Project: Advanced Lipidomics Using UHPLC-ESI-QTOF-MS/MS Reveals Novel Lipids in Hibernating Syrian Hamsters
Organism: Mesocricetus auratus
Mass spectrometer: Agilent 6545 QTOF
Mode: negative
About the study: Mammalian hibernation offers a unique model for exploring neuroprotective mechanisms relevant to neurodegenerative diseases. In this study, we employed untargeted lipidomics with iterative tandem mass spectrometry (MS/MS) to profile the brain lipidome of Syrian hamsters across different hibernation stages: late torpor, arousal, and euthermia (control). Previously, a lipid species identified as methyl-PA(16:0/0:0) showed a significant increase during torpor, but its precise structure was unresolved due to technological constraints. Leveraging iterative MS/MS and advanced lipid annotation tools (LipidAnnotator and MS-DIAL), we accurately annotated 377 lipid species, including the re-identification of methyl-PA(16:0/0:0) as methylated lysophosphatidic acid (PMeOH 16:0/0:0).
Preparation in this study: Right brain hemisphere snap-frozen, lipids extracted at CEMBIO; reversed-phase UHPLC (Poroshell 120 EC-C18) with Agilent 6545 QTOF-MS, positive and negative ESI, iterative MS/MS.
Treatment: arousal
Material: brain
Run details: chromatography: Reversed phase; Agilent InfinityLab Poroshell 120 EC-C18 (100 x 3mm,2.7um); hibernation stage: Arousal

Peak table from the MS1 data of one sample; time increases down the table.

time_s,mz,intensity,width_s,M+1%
224,149.009,1.8e3,3,-
224,645.130,1.2e3,3,57
224,721.165,1.2e3,3,48
224,225.025,1.2e3,3,-
224,174.953,8.5e2,39,-
227,180.939,1.2e3,19,-
227,405.336,1.1e3,4,39
227,429.013,1.3e3,28,-
227,169.983,1.0e3,42,-
228,514.324,8.2e2,23,-
228,143.991,2.0e3,23,-
228,1006.009,1.4e3,23,-
229,369.300,1.9e3,33,29
229,469.005,9.2e2,4,-
229,227.942,8.3e2,12,-
230,383.295,2.0e3,3,-
231,206.936,8.8e2,14,-
232,593.019,1.3e3,36,-
232,517.298,8.9e2,26,-
232,415.282,7.9e2,3,-
232,710.323,8.9e2,4,47
233,546.317,2.2e3,4,39
233,628.319,1.4e3,3,38
233,515.351,1.4e3,4,40
233,156.943,1.4e3,32,-
233,102.974,9.5e2,28,-
233,792.326,7.9e2,3,-
233,367.296,7.7e2,4,-
234,519.292,9.9e2,26,49
234,485.068,2.4e3,4,28
234,511.016,2.0e3,32,-
235,157.123,3.3e3,3,-
235,185.945,1.3e3,22,-
235,321.279,1.9e3,3,-
235,441.321,1.2e3,7,-
236,223.021,1.4e3,8,-
236,363.290,9.4e2,3,-
237,352.235,8.8e2,3,-
237,627.556,3.8e3,3,38
237,351.232,2.1e3,4,-
238,367.247,8.7e2,4,-
238,753.523,4.5e3,3,47
238,689.557,3.9e3,4,40
238,1204.265,3.7e3,4,36
238,391.261,3.4e3,4,20
238,368.241,3.3e3,5,23
238,379.252,3.1e3,4,37
238,835.526,2.7e3,4,49
238,509.432,2.6e3,4,34
238,555.260,1.7e3,32,48
238,405.261,1.6e3,5,-
238,735.267,1.5e3,5,-
238,341.222,1.5e3,5,-
238,403.264,1.3e3,43,-
238,223.024,1.2e3,3,-
238,395.267,1.0e3,5,-
238,793.514,9.4e2,3,64
238,711.511,9.1e2,3,-
238,1059.776,9.0e2,2,-
238,390.264,8.5e2,5,-
238,1041.520,8.4e2,4,48
238,383.187,8.2e2,4,-
238,371.254,7.8e2,4,-
239,703.572,4.3e3,4,51
239,281.455,2.4e3,4,-
239,487.262,2.3e3,5,22
239,421.298,2.3e3,5,32
239,349.273,2.3e3,4,23
239,569.266,2.1e3,5,28
239,917.528,1.6e3,3,50
239,393.336,1.2e3,4,-
239,541.367,1.2e3,4,41
239,479.373,9.9e2,5,-
239,959.516,9.6e2,4,-
239,493.339,9.5e2,5,47
239,423.226,9.5e2,3,-
239,323.256,9.4e2,4,-
239,671.212,9.2e2,5,-
239,407.221,8.9e2,5,-
239,490.329,7.8e2,3,-
239,611.276,5.4e3,5,28
239,407.281,2.2e3,9,-
239,473.265,1.6e3,4,-
239,393.267,1.4e3,5,-
239,651.268,1.1e3,6,-
239,410.280,1.1e3,9,-
239,637.271,8.1e2,5,-
240,693.277,2.4e3,6,35
240,610.577,1.8e3,3,51
240,311.295,9.7e2,9,-
240,817.270,9.4e2,7,-
240,775.270,7.7e2,6,-
240,386.327,6.1e3,3,26
242,373.295,5.1e3,3,29
242,441.299,9.8e2,2,-
242,379.321,9.7e2,3,-
244,170.968,9.8e2,8,-
244,405.284,7.9e2,4,-
245,419.352,2.1e3,4,30
245,473.286,3.9e3,4,32
